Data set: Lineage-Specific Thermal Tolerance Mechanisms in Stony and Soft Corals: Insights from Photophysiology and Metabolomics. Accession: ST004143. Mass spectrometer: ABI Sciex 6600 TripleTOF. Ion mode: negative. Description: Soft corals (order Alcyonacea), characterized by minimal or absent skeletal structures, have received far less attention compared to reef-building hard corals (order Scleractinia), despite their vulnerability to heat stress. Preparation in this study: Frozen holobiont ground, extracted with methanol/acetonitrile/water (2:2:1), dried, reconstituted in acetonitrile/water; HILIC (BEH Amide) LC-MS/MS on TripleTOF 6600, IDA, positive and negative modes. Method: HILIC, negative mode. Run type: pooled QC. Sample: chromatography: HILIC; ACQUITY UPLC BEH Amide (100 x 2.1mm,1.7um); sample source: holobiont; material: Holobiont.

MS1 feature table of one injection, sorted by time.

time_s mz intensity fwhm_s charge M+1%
98 484.117 4.6e3 16 - -
98 199.061 4.5e3 24 - -
98 227.201 3.5e3 13 - -
98 237.051 3.4e3 29 - -
98 793.533 3.3e3 7 - -
99 287.087 1.6e4 34 - -
99 581.206 1.6e4 19 - -
99 535.303 1.5e4 17 - -
99 891.585 8.7e3 10 1 61
99 481.255 8.4e3 18 - -
99 889.572 5.5e3 11 - -
99 273.055 2.4e4 16 - -
99 257.059 1.3e4 34 - -
99 907.544 4.7e3 26 - -
99 1039.577 3.4e3 12 - -
99 342.087 3.1e3 24 - -
99 759.492 2.6e3 3 - -
100 538.312 4.1e4 10 1 34
100 201.149 2.9e4 5 - -
100 241.082 2.6e4 10 - -
100 863.553 1.6e4 10 1 72
100 641.316 1.3e4 12 1 35
100 142.050 8.4e3 32 - -
100 667.331 4.3e3 7 - -
100 378.194 4.1e3 25 - -
101 573.277 1.3e4 22 - -
101 383.206 1.3e4 7 - -
101 253.048 7.8e3 28 - -
101 428.112 6.6e3 16 - -
101 448.281 6.1e3 7 - -
101 340.149 5.9e3 14 - -
101 563.318 5.3e3 6 - -
101 295.153 4.3e3 11 - -
101 210.040 4.2e3 15 - -
101 277.144 4.1e3 9 - -
101 277.062 3.6e3 4 - -
101 248.187 2.9e3 7 - -
102 371.108 6.4e3 40 - -
102 970.529 4.8e3 18 1 67
102 836.541 4.8e3 11 - -
102 862.551 4.6e3 6 - -
102 861.542 4.3e3 7 - -
102 601.293 4.0e3 8 - -
102 930.531 3.9e3 30 - -
102 623.340 3.8e3 6 - -
102 172.098 3.1e3 10 - -
102 121.029 2.7e3 16 - -
102 955.542 1.5e4 24 - -
102 746.511 9.3e3 12 1 46
102 260.077 7.9e3 29 - -
102 559.301 6.0e3 23 - -
102 780.583 5.2e3 9 - -
102 960.569 4.8e3 25 - -
102 374.073 3.5e3 6 - -
102 1013.562 3.2e3 7 - -
102 681.351 2.6e3 8 - -
103 1017.577 2.9e4 27 1 74
103 446.122 2.7e4 12 1 23
103 664.356 9.7e3 7 - -
103 449.136 5.3e3 27 - -
103 989.546 4.0e3 10 - -
104 537.305 2.5e4 9 - -
104 933.552 1.5e4 30 - -
104 272.077 1.4e4 27 - -
104 1015.565 8.2e3 22 - -
104 600.301 5.4e3 21 - -
104 624.428 3.1e3 5 - -
104 376.156 2.1e4 4 - -
104 597.325 1.9e4 9 1 37
104 959.566 1.6e4 24 - -
104 498.117 1.6e4 43 - -
104 202.071 1.6e4 30 - -
104 331.141 9.4e3 5 - -
104 956.546 8.8e3 26 - -
104 929.526 8.6e3 29 - -
104 246.061 7.4e3 20 - -
104 408.113 6.9e3 14 - -
104 908.553 4.2e3 12 - -
104 214.071 3.2e3 4 - -
105 187.097 1.0e4 4 - -
105 232.032 7.1e3 3 - -
105 403.129 5.0e3 7 - -
105 177.039 4.0e3 25 - -
105 355.079 3.6e3 5 - -
106 552.328 3.4e4 9 1 28
106 187.024 3.3e4 36 - -
106 391.143 2.4e4 4 - -
106 277.107 2.3e4 5 - -
106 939.605 2.3e4 12 1 60
106 265.109 2.2e4 6 1 18
106 406.139 2.2e4 6 - -
106 350.108 1.0e4 11 - -
106 332.098 9.2e3 9 - -
106 463.121 3.8e3 14 - -
106 351.217 3.8e4 12 1 21
106 540.280 1.9e4 7 1 42
106 585.212 1.3e4 9 1 54
106 228.034 1.2e4 9 - -
106 930.607 8.4e3 8 - -
106 435.122 6.5e3 14 - -
106 203.080 5.0e3 18 - -
106 208.052 4.9e3 12 - -
106 974.598 4.7e3 5 - -
106 324.102 4.5e3 8 - -
106 348.092 3.8e3 13 - -
107 372.137 2.5e4 8 - -
107 937.574 2.3e4 24 - -
107 572.271 2.0e4 14 - -
107 909.561 2.0e4 14 - -
107 294.072 1.8e4 13 - -
107 523.264 1.8e4 7 - -
107 183.073 1.3e4 3 - -
107 379.113 1.2e4 6 1 36
107 354.119 1.2e4 13 - -
107 275.066 9.9e3 5 - -
107 824.659 8.9e3 6 - -
107 214.031 7.1e3 25 - -
107 357.148 6.4e3 11 - -
107 576.242 5.8e3 24 - -
107 673.342 5.3e3 27 - -
107 928.668 5.3e3 9 - -
107 151.040 4.6e3 3 - -
107 499.120 3.8e3 14 - -
108 873.640 4.1e4 7 1 51
108 170.996 2.5e4 20 - -
108 844.607 1.8e4 9 - -
108 315.196 1.6e4 3 - -
108 868.647 1.4e4 6 1 45
108 159.029 1.1e4 11 - -
108 419.128 1.0e4 41 - -
108 492.312 9.6e3 5 - -
108 71.014 7.2e3 12 - -
108 934.561 7.0e3 20 - -
108 755.423 5.7e3 20 - -
108 595.186 5.6e3 7 - -
108 568.150 4.7e3 9 - -
108 474.260 3.7e3 34 - -
108 623.166 3.3e3 9 - -
108 279.122 3.2e3 3 - -
108 323.097 3.8e4 9 - -
108 574.187 3.6e4 11 1 27
108 305.087 3.2e4 11 - -
108 870.663 2.5e4 8 - -
108 392.142 2.1e4 16 1 20
108 337.236 2.0e4 3 - -
108 101.024 1.9e4 9 - -
108 872.624 1.9e4 7 - -
108 544.309 8.2e3 3 - -
108 421.093 8.0e3 14 - -
108 104.007 7.5e3 13 - -
108 232.029 7.0e3 7 - -
108 573.172 5.2e3 11 - -
108 403.093 5.2e3 18 - -
109 900.638 3.8e4 7 1 55
109 356.145 3.7e4 12 - -
109 558.192 3.6e4 9 1 32
109 349.201 3.2e4 5 1 22
109 832.600 2.4e4 7 1 47
109 387.088 2.0e4 32 - -
109 538.264 1.6e4 5 1 29
109 131.034 1.4e4 10 - -
109 494.237 1.1e4 5 - -
109 331.190 1.1e4 3 - -
109 84.009 1.1e4 9 - -
109 391.211 8.8e3 20 - -
109 520.253 8.5e3 3 - -
109 413.180 7.0e3 22 - -
109 208.048 5.1e3 6 - -
109 487.288 4.5e3 5 - -
109 291.143 4.4e3 7 - -
110 519.319 3.4e4 6 1 31
110 845.610 3.4e4 8 - -
110 818.588 3.0e4 7 1 61
110 794.610 2.8e4 7 1 58
110 856.643 2.5e4 5 - -
110 859.617 2.4e4 16 1 54
110 581.204 2.3e4 3 1 26
110 521.287 1.4e4 10 - -
110 344.088 1.4e4 35 - -
110 207.050 1.3e4 10 - -
110 938.579 1.3e4 16 - -
110 725.528 1.1e4 11 - -
110 305.175 1.0e4 6 - -
110 284.044 9.6e3 7 - -
110 849.467 9.3e3 10 1 46
110 89.024 6.1e3 11 - -
110 878.618 5.8e3 11 - -
110 498.195 5.2e3 11 - -
110 497.273 4.8e3 5 - -
110 200.002 4.0e3 6 - -
110 454.209 3.9e3 9 - -
110 579.192 3.3e3 8 - -
110 367.211 2.8e4 7 1 24
110 842.634 2.0e4 7 1 55
110 423.106 1.6e4 13 1 21
110 453.125 9.7e3 10 - -
110 323.185 6.5e3 8 - -
110 554.266 4.2e3 5 - -
110 463.292 4.0e3 6 - -
110 226.070 3.7e3 32 - -
